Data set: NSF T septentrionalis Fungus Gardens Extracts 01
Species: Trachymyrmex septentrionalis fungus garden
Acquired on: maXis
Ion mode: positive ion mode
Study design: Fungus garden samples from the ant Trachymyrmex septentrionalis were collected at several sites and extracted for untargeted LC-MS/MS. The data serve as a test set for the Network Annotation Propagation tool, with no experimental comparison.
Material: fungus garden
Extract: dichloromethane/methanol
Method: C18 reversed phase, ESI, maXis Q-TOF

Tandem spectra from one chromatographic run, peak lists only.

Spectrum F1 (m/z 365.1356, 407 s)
(195.1107) 9
(200.9678) 5
(243.0961) 7
(247.2453) 9
(269.1013) 7
(276.1062) 4
(284.2845) 22
(320.1713) 7
(329.0117) 10
(365.1356) 100

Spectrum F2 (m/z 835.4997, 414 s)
(223.1341) 9
(228.2012) 14
(256.9560) 6
(277.2501) 5
(306.1343) 12
(310.2197) 6
(329.1718) 6
(337.9821) 5
(347.1496) 5
(351.0664) 5
(369.1593) 8
(374.1874) 8
(409.3462) 6
(420.1918) 5
(457.0177) 5
(459.2435) 6
(459.2876) 5
(463.2646) 6
(473.0463) 5
(493.1836) 9
(535.5412) 8
(545.1971) 5
(595.2783) 5
(611.2283) 5
(663.3489) 6
(706.4411) 5
(709.4271) 7
(712.8018) 7
(714.3809) 5
(746.9740) 6
(792.3326) 5
(797.3777) 5
(804.9873) 7
(808.0107) 18
(833.4372) 5
(835.5037) 100

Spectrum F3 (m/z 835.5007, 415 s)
(227.1997) 8
(241.1028) 5
(266.9307) 7
(301.1987) 6
(310.2120) 7
(332.0797) 5
(337.2694) 4
(375.8939) 6
(381.2501) 7
(398.2251) 5
(405.0870) 7
(428.2380) 7
(459.9704) 6
(474.8171) 7
(478.2366) 6
(509.2620) 5
(529.1818) 4
(618.0562) 5
(672.0442) 5
(675.9761) 5
(679.3409) 6
(704.9534) 5
(720.3374) 7
(721.1811) 5
(727.1020) 6
(729.0169) 6
(738.5300) 5
(745.9991) 5
(776.3853) 10
(783.4534) 6
(795.3921) 7
(797.0632) 6
(803.1241) 5
(808.0117) 6
(812.4485) 5
(835.5027) 100

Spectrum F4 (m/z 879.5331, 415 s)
(227.2016) 15
(337.1038) 15
(365.2042) 15
(377.2462) 12
(377.9023) 13
(383.1845) 13
(387.2424) 10
(393.2273) 13
(451.2161) 14
(478.7589) 11
(489.1086) 11
(490.1554) 19
(490.2167) 11
(518.8021) 15
(550.5277) 14
(551.8262) 14
(552.6420) 17
(573.0169) 16
(583.3566) 14
(586.7245) 12
(590.2560) 14
(593.6091) 12
(662.2319) 10
(670.9311) 16
(677.3927) 12
(678.8109) 10
(706.3436) 15
(713.3749) 12
(714.3002) 18
(768.9224) 11
(783.0654) 10
(784.8229) 15
(825.5113) 13
(855.0305) 13
(876.4702) 19
(879.5361) 100

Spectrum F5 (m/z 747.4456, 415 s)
(227.1988) 11
(228.2009) 6
(228.2272) 5
(233.0869) 6
(302.2069) 5
(305.2453) 5
(313.2068) 5
(318.2103) 3
(333.2644) 4
(371.2363) 3
(392.9659) 3
(409.3355) 6
(411.3798) 4
(421.2143) 4
(442.7640) 4
(443.0966) 6
(448.1603) 3
(454.7121) 4
(455.2445) 4
(480.1737) 4
(484.7552) 3
(505.3488) 3
(517.0498) 6
(522.6016) 6
(531.2458) 3
(541.2595) 6
(555.2750) 3
(565.2112) 3
(573.0217) 6
(632.0858) 4
(637.4028) 5
(649.0151) 4
(691.3133) 5
(691.3998) 3
(719.4774) 4
(747.4510) 100

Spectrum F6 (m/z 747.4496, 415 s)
(179.1437) 4
(220.1358) 4
(227.1977) 5
(304.1817) 4
(317.2122) 6
(341.2065) 6
(353.1718) 5
(383.2567) 4
(390.9106) 4
(405.1429) 4
(411.3696) 6
(428.2539) 4
(431.2319) 4
(434.1500) 4
(444.0303) 4
(475.2299) 3
(504.6620) 4
(533.2801) 4
(565.1538) 3
(566.2088) 4
(566.2495) 5
(569.2568) 4
(591.0363) 4
(603.1619) 4
(637.9587) 5
(639.9720) 5
(645.0862) 4
(650.2539) 4
(658.2923) 5
(659.4717) 4
(664.9663) 4
(711.3985) 6
(718.9953) 4
(729.4147) 4
(745.3237) 4
(747.4523) 100

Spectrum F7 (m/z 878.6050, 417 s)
(186.0127) 19
(219.1247) 13
(227.2019) 100
(228.2131) 27
(261.1278) 16
(271.2303) 10
(279.1609) 12
(326.7917) 11
(351.1467) 9
(356.0676) 12
(406.2961) 12
(419.9123) 11
(465.3483) 12
(474.1989) 10
(485.3088) 11
(490.7601) 9
(507.0734) 12
(509.7718) 17
(533.3217) 11
(545.3707) 12
(578.9909) 14
(582.6713) 15
(600.2905) 11
(633.9030) 12
(673.2567) 11
(686.0145) 9
(704.2948) 12
(737.0683) 10
(765.1174) 9
(786.3281) 11
(795.1810) 12
(812.9896) 11
(818.4877) 12
(820.9384) 15
(870.0211) 12
(876.4831) 11

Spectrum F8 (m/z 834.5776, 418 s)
(177.1066) 11
(227.2006) 100
(228.2015) 29
(237.1127) 12
(255.2383) 20
(262.7895) 15
(272.2302) 13
(274.0809) 14
(309.2325) 17
(315.1700) 16
(352.2256) 15
(353.1720) 16
(359.2741) 14
(369.2054) 15
(372.1881) 11
(391.2528) 14
(395.2375) 13
(404.1823) 20
(433.9817) 20
(437.8383) 16
(461.3024) 18
(469.8946) 19
(496.9866) 13
(522.2563) 17
(531.7656) 12
(550.9220) 21
(621.0175) 14
(647.0114) 16
(668.3642) 15
(671.2340) 12
(710.0901) 15
(715.4114) 18
(748.4592) 14
(803.3368) 17
(806.5762) 17
(807.9985) 76

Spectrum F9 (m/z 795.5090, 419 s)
(209.1332) 7
(227.2471) 7
(236.1001) 6
(256.9637) 6
(295.0815) 6
(315.1876) 6
(354.1601) 8
(388.8485) 6
(397.0287) 8
(408.3027) 6
(438.7221) 12
(450.2050) 11
(456.1029) 7
(457.2616) 8
(467.3390) 6
(468.8370) 8
(479.1551) 7
(487.1888) 8
(519.1571) 9
(524.8209) 7
(530.2399) 8
(532.1758) 6
(569.3155) 8
(577.1571) 8
(579.3511) 6
(618.2327) 6
(623.3826) 8
(639.2243) 7
(667.2832) 6
(672.1172) 7
(672.2907) 6
(684.1160) 6
(757.3359) 6
(773.7724) 6
(791.3484) 6
(795.5059) 100

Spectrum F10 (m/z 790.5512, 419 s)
(171.0845) 13
(209.1679) 13
(227.0313) 10
(227.1991) 100
(228.2004) 19
(229.1568) 19
(238.1791) 11
(311.1657) 12
(329.2100) 12
(332.1424) 11
(364.9725) 15
(369.2722) 13
(405.2182) 11
(409.0433) 11
(410.2510) 14
(419.2545) 12
(423.2961) 10
(423.8481) 12
(428.3567) 18
(429.3260) 13
(486.3899) 12
(514.1564) 13
(569.4201) 18
(580.7394) 15
(595.3526) 13
(643.1943) 11
(659.3554) 15
(671.0080) 13
(672.4080) 15
(673.0288) 12
(679.2878) 12
(695.9593) 11
(700.1481) 11
(733.2686) 13
(767.2773) 14
(790.5461) 10

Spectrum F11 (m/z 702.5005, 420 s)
(166.1051) 6
(211.1468) 8
(227.2022) 100
(228.2069) 24
(233.0384) 7
(239.1404) 11
(280.1624) 6
(294.0713) 6
(305.2628) 6
(312.1693) 6
(321.0147) 7
(329.9667) 6
(333.1787) 9
(367.1436) 9
(376.2077) 10
(380.2197) 8
(382.2153) 6
(392.1902) 14
(452.7876) 7
(483.2818) 6
(490.9268) 10
(520.8065) 7
(524.0361) 7
(548.5777) 7
(560.8089) 9
(563.5042) 8
(581.3041) 7
(585.8478) 6
(602.4020) 10
(607.2867) 7
(613.1210) 7
(615.5372) 8
(636.9417) 6
(644.2795) 10
(669.8876) 9
(687.4469) 7

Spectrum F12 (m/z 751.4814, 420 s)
(203.1439) 5
(227.2073) 6
(250.1608) 6
(334.2668) 8
(339.2108) 5
(402.2036) 7
(403.2610) 6
(419.2119) 8
(423.0572) 6
(427.3502) 5
(437.2367) 5
(442.7159) 5
(448.2431) 4
(453.3047) 5
(458.2161) 5
(467.2902) 5
(471.3478) 6
(492.2649) 5
(493.3037) 7
(498.2386) 6
(507.2093) 5
(513.3087) 6
(573.2691) 7
(589.1864) 6
(595.2693) 6
(596.1817) 8
(620.8754) 6
(631.3198) 6
(649.1404) 5
(656.3437) 5
(694.3311) 6
(711.9555) 6
(730.4230) 6
(736.3593) 5
(749.4290) 8
(751.4756) 100

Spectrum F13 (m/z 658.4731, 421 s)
(184.0795) 10
(207.1158) 7
(211.0631) 9
(227.2032) 100
(237.0788) 8
(289.9359) 9
(310.9915) 10
(325.1123) 8
(325.2229) 8
(333.2198) 9
(337.0888) 9
(337.2317) 6
(348.2498) 7
(357.8041) 6
(369.2336) 7
(380.2541) 8
(381.3007) 6
(410.2151) 11
(417.1749) 8
(441.3273) 6
(455.1868) 6
(455.3100) 7
(476.2231) 7
(521.0564) 8
(531.3574) 6
(537.0369) 8
(537.3598) 10
(550.2517) 7
(563.2336) 8
(571.1829) 9
(571.2421) 6
(577.2760) 7
(596.0320) 8
(611.3221) 8
(614.1982) 6
(624.4103) 7

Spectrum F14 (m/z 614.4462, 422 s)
(194.1147) 12
(214.1811) 17
(227.1973) 100
(228.1994) 23
(229.1179) 9
(255.2281) 10
(265.1417) 13
(290.9326) 8
(313.0605) 10
(313.1740) 10
(317.1664) 11
(318.0819) 7
(319.0925) 13
(335.2487) 12
(337.1019) 11
(359.2170) 10
(367.1869) 10
(389.1755) 7
(415.0930) 12
(433.6996) 9
(437.0952) 7
(441.2590) 14
(443.1825) 7
(452.3102) 13
(453.1882) 17
(464.7324) 9
(477.2905) 11
(489.2644) 7
(495.1971) 8
(537.1080) 10
(543.3618) 14
(551.3233) 8
(553.2451) 13
(576.3220) 7
(604.1848) 11
(611.2513) 10

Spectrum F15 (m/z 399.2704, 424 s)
(180.0767) 11
(198.0379) 7
(204.1068) 5
(212.0520) 4
(221.0390) 5
(229.0876) 7
(230.0488) 5
(240.1858) 6
(268.9795) 6
(272.8377) 5
(283.0916) 7
(297.2173) 5
(311.2136) 5
(311.2863) 3
(347.1584) 6
(361.2006) 8
(364.9884) 4
(379.3083) 4
(399.2709) 100

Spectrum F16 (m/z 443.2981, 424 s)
(173.1342) 7
(189.1624) 12
(198.1015) 11
(201.0897) 13
(205.1703) 11
(205.9734) 15
(211.0745) 18
(215.1817) 8
(217.1550) 23
(219.1826) 8
(235.1030) 9
(243.2075) 7
(243.8644) 11
(246.1229) 5
(248.0378) 12
(258.7788) 4
(271.2026) 12
(273.2149) 12
(277.1637) 8
(287.2381) 11
(299.2366) 5
(311.2316) 5
(326.2528) 12
(335.1913) 6
(339.2132) 5
(344.1732) 10
(383.1877) 9
(406.2825) 11
(408.3402) 16
(410.3242) 9
(413.2990) 5
(425.1818) 8
(425.3372) 7
(443.3028) 100

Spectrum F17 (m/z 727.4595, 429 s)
(179.0847) 10
(217.0092) 8
(226.2170) 9
(229.1287) 12
(247.2005) 10
(271.0514) 10
(277.1827) 11
(280.1168) 15
(293.2233) 11
(304.1111) 8
(309.9090) 10
(313.2262) 13
(321.1987) 9
(329.2133) 9
(331.9243) 10
(338.1776) 8
(342.7087) 13
(379.2168) 9
(395.2349) 8
(436.1420) 10
(443.0139) 11
(458.3360) 8
(472.7439) 16
(491.1334) 11
(494.7462) 14
(526.8221) 14
(542.2385) 10
(622.4813) 10
(628.3768) 9
(668.4529) 9
(678.7660) 10
(691.2882) 9
(693.2031) 8
(711.2784) 10
(725.3839) 14
(727.4590) 100

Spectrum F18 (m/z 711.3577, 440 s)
(176.1150) 11
(181.1096) 12
(189.0881) 37
(191.1389) 14
(199.1193) 11
(217.1211) 100
(218.1232) 20
(235.1293) 19
(239.1738) 13
(240.1333) 15
(241.1142) 11
(253.1302) 16
(259.1620) 16
(295.1614) 17
(337.1620) 28
(351.1873) 15
(355.1716) 21
(357.2341) 12
(360.2097) 15
(376.2243) 12
(399.1905) 12
(415.1883) 12
(425.0327) 11
(445.2278) 12
(463.9224) 17
(481.2820) 11
(539.2100) 29
(550.1261) 11
(552.5171) 12
(589.4001) 13
(651.3357) 32
(652.3248) 22
(667.2422) 11
(671.9072) 12
(688.0555) 17
(711.3531) 33

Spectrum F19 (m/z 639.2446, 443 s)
(217.1179) 9
(221.1244) 8
(266.9730) 7
(281.2206) 7
(283.2061) 7
(305.2156) 7
(384.1765) 8
(406.1981) 8
(464.2522) 8
(465.1846) 14
(479.2058) 12
(480.2114) 9
(489.2314) 7
(491.2338) 8
(506.2088) 9
(517.2272) 31
(518.2278) 32
(519.2312) 10
(535.2409) 35
(535.3484) 9
(536.2255) 8
(541.2457) 8
(552.2375) 100
(553.2466) 43
(561.2160) 15
(578.1856) 10
(578.2856) 7
(579.2241) 55
(580.2326) 47
(581.2360) 10
(589.2228) 7
(593.2490) 9
(595.2655) 16
(621.2299) 29
(622.2313) 24
(639.2383) 83

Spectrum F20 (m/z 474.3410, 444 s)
(177.1669) 94
(191.1848) 49
(207.1731) 82
(212.0672) 91
(213.1643) 64
(219.1811) 68
(250.1398) 59
(282.1002) 41
(318.7888) 81
(333.2401) 88
(339.1410) 100
(341.2760) 53
(405.2733) 88
(413.3322) 58
(414.3127) 78
(415.2657) 34
(417.3060) 81
(433.3173) 78
(436.3299) 62
(437.3224) 88
(471.2422) 97

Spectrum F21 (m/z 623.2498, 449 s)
(198.0873) 8
(217.1034) 7
(283.2006) 7
(347.9651) 8
(364.7311) 8
(459.3112) 7
(463.2086) 7
(471.2718) 10
(474.4907) 7
(477.0898) 7
(494.2375) 9
(497.2299) 8
(499.2192) 12
(517.2188) 16
(529.2226) 18
(530.2238) 8
(533.1976) 7
(535.2372) 18
(545.2172) 100
(546.2164) 42
(547.2252) 8
(547.3188) 8
(560.3145) 7
(564.2287) 9
(564.2526) 9
(565.2488) 14
(573.2120) 55
(574.2103) 18
(577.2590) 10
(592.2287) 8
(605.2360) 56
(606.2404) 20
(607.2422) 10
(621.3246) 8
(621.4513) 9
(623.2445) 70

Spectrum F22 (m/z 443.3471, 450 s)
(178.0961) 37
(181.1206) 100
(187.1489) 33
(189.1252) 42
(196.1308) 42
(197.1279) 52
(207.1299) 41
(219.1744) 41
(223.1105) 47
(225.1312) 39
(227.1344) 35
(229.1613) 72
(233.1544) 32
(237.1115) 61
(241.1039) 47
(256.9432) 32
(259.1700) 36
(279.1611) 84
(283.1655) 33
(298.2185) 52
(309.0232) 38
(311.2783) 44
(314.9872) 30
(315.2362) 31
(325.2086) 56
(332.3096) 56
(337.2404) 39
(345.2417) 39
(377.3104) 38
(379.3054) 33
(385.2514) 38
(394.1615) 64
(394.2712) 38
(408.0750) 44
(423.3584) 38
(426.3350) 61

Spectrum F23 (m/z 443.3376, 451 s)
(179.1114) 18
(181.1215) 40
(187.1087) 15
(193.1544) 9
(199.1434) 11
(203.1722) 14
(206.8855) 11
(208.1305) 11
(225.1711) 10
(227.1435) 10
(237.1105) 24
(240.9463) 11
(243.1318) 30
(251.0844) 9
(251.1783) 11
(255.1719) 7
(263.0777) 10
(268.1714) 19
(272.0202) 16
(285.1931) 9
(286.0190) 14
(287.1913) 13
(287.2381) 13
(297.2221) 14
(304.2112) 8
(329.1833) 13
(332.1828) 10
(344.3059) 11
(382.2634) 12
(384.4000) 10
(390.3225) 14
(394.7594) 10
(397.3216) 13
(407.3352) 17
(441.4242) 9
(443.3334) 100

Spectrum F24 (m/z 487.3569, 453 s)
(220.1284) 7
(225.1306) 11
(253.1628) 7
(271.1410) 6
(287.9323) 5
(291.1566) 4
(292.7987) 5
(330.2440) 4
(342.2147) 5
(342.9791) 6
(367.2871) 3
(369.3205) 5
(411.3251) 5
(422.3270) 4
(454.2909) 4
(454.3297) 5
(457.3593) 3
(485.3755) 4
(487.3611) 100

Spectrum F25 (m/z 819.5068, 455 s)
(184.0731) 11
(185.1492) 12
(245.1098) 13
(256.2267) 20
(257.2099) 13
(282.1454) 13
(305.2403) 11
(307.1700) 12
(335.1806) 13
(340.3098) 9
(363.8783) 11
(367.2470) 13
(439.1845) 10
(445.7666) 9
(457.1213) 15
(462.2713) 10
(465.1152) 11
(469.2240) 17
(514.2813) 11
(538.2171) 13
(551.2274) 13
(559.3797) 10
(579.1316) 12
(588.6768) 21
(594.6650) 9
(609.9379) 13
(613.3657) 12
(651.2419) 13
(709.9180) 14
(716.3198) 11
(722.5120) 10
(723.3080) 24
(751.5178) 11
(759.3828) 14
(801.1552) 12
(819.5082) 100

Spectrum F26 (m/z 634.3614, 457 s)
(203.1753) 30
(214.1623) 20
(215.1641) 18
(244.1752) 22
(269.1272) 29
(269.1841) 17
(275.1360) 29
(278.1767) 18
(279.0822) 20
(284.1265) 20
(299.1867) 29
(326.3155) 25
(328.0549) 20
(337.0994) 18
(344.2467) 32
(357.9558) 20
(362.2984) 19
(368.9852) 20
(381.1190) 34
(398.2140) 22
(448.1958) 18
(452.2267) 19
(457.2980) 26
(464.3119) 27
(489.3660) 22
(508.7922) 23
(515.3123) 28
(522.2144) 37
(525.1610) 22
(574.3335) 100
(575.4143) 19
(576.2416) 18
(581.2295) 18
(615.0660) 20
(618.2580) 28
(631.3892) 56

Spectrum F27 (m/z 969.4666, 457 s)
(179.0820) 18
(191.1414) 14
(229.1169) 18
(234.0134) 14
(245.1464) 15
(319.1442) 18
(393.2050) 17
(400.2083) 16
(415.2088) 25
(416.2116) 15
(428.0741) 15
(429.1481) 18
(463.2925) 18
(487.2111) 19
(489.2770) 16
(495.3079) 20
(496.3074) 18
(515.2847) 13
(516.8353) 16
(572.7360) 18
(578.3001) 16
(603.4814) 16
(613.1491) 14
(626.7254) 14
(634.3443) 21
(639.2458) 19
(663.2166) 18
(693.6541) 21
(767.3583) 14
(797.3282) 24
(868.9705) 15
(909.4456) 20
(921.9971) 14
(952.3160) 18
(954.3254) 19
(969.4630) 100

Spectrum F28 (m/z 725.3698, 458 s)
(184.0782) 23
(185.1376) 11
(280.1346) 14
(283.2638) 14
(285.1840) 16
(359.1771) 12
(359.8370) 11
(390.0926) 16
(397.1180) 11
(407.1413) 10
(410.3105) 19
(421.2590) 18
(422.6841) 14
(468.9844) 23
(474.8484) 17
(485.2874) 26
(485.3427) 11
(516.3556) 11
(545.3105) 26
(546.3123) 13
(552.5011) 17
(575.0004) 16
(588.8497) 11
(605.3364) 23
(606.3333) 14
(646.6923) 13
(661.7343) 12
(665.3478) 100
(666.3552) 17
(667.3917) 14
(669.3351) 12
(674.2084) 13
(680.0692) 15
(705.4805) 14
(723.5257) 11
(725.3771) 66

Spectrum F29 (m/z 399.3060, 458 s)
(227.1673) 11
(273.2177) 12
(285.1140) 10
(296.8755) 4
(299.1054) 11
(336.1906) 15
(364.6712) 6
(366.4117) 10
(397.3540) 14
(399.3081) 100

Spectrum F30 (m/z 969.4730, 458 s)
(273.1364) 15
(295.1682) 16
(325.2048) 14
(331.2397) 13
(386.7226) 13
(392.7349) 14
(413.1880) 12
(421.2224) 15
(433.2351) 12
(458.2300) 13
(462.2909) 15
(512.3777) 18
(517.2474) 12
(517.3180) 12
(517.3524) 18
(518.3563) 13
(522.2590) 12
(593.3270) 14
(611.3918) 17
(612.2944) 16
(619.2566) 13
(626.1440) 14
(629.1009) 15
(639.3408) 16
(654.8786) 14
(691.3767) 13
(692.6407) 14
(695.3877) 17
(711.7146) 14
(761.7657) 26
(797.3145) 32
(804.3364) 13
(847.4254) 14
(911.4267) 20
(965.6218) 14
(969.4676) 100

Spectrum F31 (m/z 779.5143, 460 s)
(184.0685) 8
(245.1517) 7
(255.2271) 17
(256.9630) 14
(262.1888) 10
(279.2310) 10
(305.2402) 7
(307.0125) 11
(333.0930) 12
(342.2312) 9
(353.6882) 9
(383.2198) 7
(387.1968) 13
(391.2892) 9
(399.1377) 10
(440.4036) 9
(453.2281) 8
(464.1012) 8
(469.2063) 7
(500.2397) 8
(504.4859) 11
(535.3439) 7
(551.0090) 9
(559.1453) 8
(602.1965) 9
(626.4142) 9
(661.2365) 8
(661.4621) 7
(686.9117) 13
(694.0048) 11
(720.3790) 7
(735.0981) 8
(750.5250) 9
(776.5481) 8
(777.3737) 12
(779.5093) 100

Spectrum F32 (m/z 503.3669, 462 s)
(171.1153) 47
(189.1115) 52
(213.0500) 23
(221.0737) 69
(233.1914) 93
(239.1786) 70
(249.1186) 66
(290.1730) 42
(307.0193) 55
(309.1991) 50
(311.1911) 29
(338.2831) 29
(350.0965) 76
(397.3426) 81
(417.9253) 48
(431.2254) 100
(431.3422) 48
(434.7261) 69
(439.1692) 46
(441.2300) 74
(447.2694) 37
(451.3235) 39
(459.6666) 26
(461.2531) 57
(467.2882) 53
(470.2576) 48
(483.3450) 59
(501.4058) 78

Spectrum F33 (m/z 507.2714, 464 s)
(194.0918) 10
(206.1218) 8
(213.1675) 8
(214.1418) 4
(273.1129) 7
(295.2053) 13
(303.1514) 8
(310.2708) 10
(337.1980) 9
(389.2683) 4
(393.2468) 10
(405.0479) 14
(407.1315) 8
(425.2256) 7
(433.2513) 6
(433.9470) 9
(448.2962) 8
(449.2903) 5
(450.3152) 7
(451.9447) 6
(461.2386) 7
(467.3038) 9
(489.3491) 5
(489.3777) 10
(504.3361) 5
(505.3310) 11
(507.2743) 100

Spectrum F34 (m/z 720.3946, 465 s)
(185.1395) 8
(197.1046) 11
(207.0038) 7
(240.1741) 12
(242.1733) 7
(259.1917) 12
(268.1717) 9
(281.0002) 8
(285.1767) 10
(286.1778) 17
(287.1835) 14
(304.1941) 12
(335.1886) 14
(346.2005) 10
(347.1956) 9
(364.2064) 12
(375.0715) 9
(385.2088) 10
(425.2494) 10
(432.1481) 9
(455.2274) 7
(468.3817) 8
(600.3511) 14
(600.4903) 9
(629.2878) 10
(633.4637) 7
(644.2578) 9
(660.3712) 36
(662.3210) 8
(662.4058) 9
(665.3169) 9
(683.4041) 13
(683.6630) 7
(699.4674) 8
(718.4480) 7
(720.3964) 100

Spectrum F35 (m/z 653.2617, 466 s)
(197.0733) 19
(199.1310) 23
(203.1100) 15
(238.0173) 15
(259.1717) 46
(260.1614) 23
(264.1260) 14
(273.1938) 17
(321.0237) 15
(360.1445) 21
(361.1349) 14
(361.2091) 15
(383.6553) 18
(385.1418) 14
(386.2074) 19
(401.2224) 16
(412.7066) 17
(437.0190) 22
(478.2865) 18
(480.1967) 14
(482.2837) 15
(518.2190) 17
(536.3856) 18
(548.2092) 20
(548.2433) 15
(561.1823) 20
(566.2529) 100
(567.2642) 14
(587.2941) 21
(591.2087) 14
(593.2410) 26
(594.2549) 31
(617.4083) 15
(621.2184) 18
(621.2987) 14
(653.2681) 41

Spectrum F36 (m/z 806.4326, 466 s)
(184.0701) 5
(215.1472) 7
(216.1731) 5
(238.1694) 6
(294.1873) 6
(305.1671) 6
(309.2583) 8
(312.1986) 14
(321.2409) 6
(331.1537) 6
(349.2771) 10
(370.2754) 8
(373.2206) 8
(390.2315) 13
(402.0989) 7
(433.2305) 5
(434.2334) 5
(438.3788) 5
(454.3033) 5
(506.3220) 5
(519.2845) 6
(556.2939) 5
(632.4101) 6
(635.2899) 6
(678.7774) 5
(688.3948) 7
(690.3361) 5
(724.5289) 5
(728.5475) 5
(746.3887) 14
(747.4194) 12
(751.3937) 8
(769.3994) 5
(773.3547) 7
(804.0173) 5
(806.4320) 100

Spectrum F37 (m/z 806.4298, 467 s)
(184.0794) 7
(211.1464) 5
(293.1729) 6
(294.1786) 8
(302.2054) 6
(309.2557) 8
(312.1938) 9
(313.2011) 7
(315.1930) 7
(330.2097) 15
(339.2032) 6
(345.2043) 6
(368.8082) 5
(372.2156) 14
(432.2488) 11
(451.2724) 5
(461.3114) 5
(481.3530) 5
(482.2695) 7
(492.2714) 12
(513.1155) 8
(519.2545) 7
(552.2949) 8
(596.3111) 6
(602.2288) 6
(604.5563) 6
(607.3373) 6
(634.2787) 6
(640.6370) 7
(651.0629) 5
(686.3951) 8
(694.4480) 6
(744.4301) 5
(746.4106) 21
(747.4141) 11
(806.4291) 100

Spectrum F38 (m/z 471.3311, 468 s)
(171.1308) 8
(175.1118) 10
(193.1203) 10
(205.0102) 9
(231.1124) 10
(239.1431) 10
(251.0439) 14
(280.1640) 8
(283.2111) 9
(287.0495) 6
(287.2007) 3
(292.1410) 9
(324.2345) 6
(346.1755) 5
(362.1511) 15
(363.1638) 8
(365.2411) 8
(375.8495) 8
(383.3289) 7
(409.3369) 6
(411.3274) 7
(437.3414) 6
(452.3538) 7
(454.3213) 9
(455.3586) 6
(469.3241) 6
(471.3303) 100

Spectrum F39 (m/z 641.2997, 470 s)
(171.1209) 14
(222.1414) 10
(237.0814) 12
(249.1591) 12
(255.1249) 11
(259.2034) 9
(260.1715) 14
(261.1395) 15
(294.0531) 11
(324.0962) 12
(340.2509) 15
(381.8822) 15
(389.1927) 11
(422.2847) 17
(425.1915) 9
(426.6760) 10
(443.2383) 10
(455.0957) 12
(509.2438) 10
(520.2294) 10
(536.2041) 10
(536.3261) 10
(579.2648) 15
(583.2719) 9
(591.2454) 13
(594.2707) 11
(604.3438) 10
(609.2643) 18
(613.3092) 10
(621.2626) 11
(621.4142) 9
(623.2300) 10
(625.2673) 9
(638.2733) 10
(638.4097) 12
(641.2949) 100

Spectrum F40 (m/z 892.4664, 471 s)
(177.0123) 12
(181.1018) 8
(187.1412) 7
(206.0910) 9
(226.0619) 14
(290.1072) 7
(294.2147) 7
(299.0264) 7
(306.2198) 8
(335.2779) 7
(339.2154) 9
(377.3223) 7
(403.2753) 9
(420.2390) 7
(424.2716) 8
(435.3534) 7
(497.2579) 9
(508.2795) 8
(562.7637) 8
(570.8349) 7
(579.3235) 7
(580.9941) 9
(587.3458) 8
(605.4551) 10
(653.3743) 7
(657.5827) 9
(678.9562) 7
(712.4247) 7
(717.5106) 8
(737.2513) 7
(749.7585) 9
(832.4373) 24
(834.5211) 8
(835.4394) 7
(890.5549) 7
(892.4576) 100
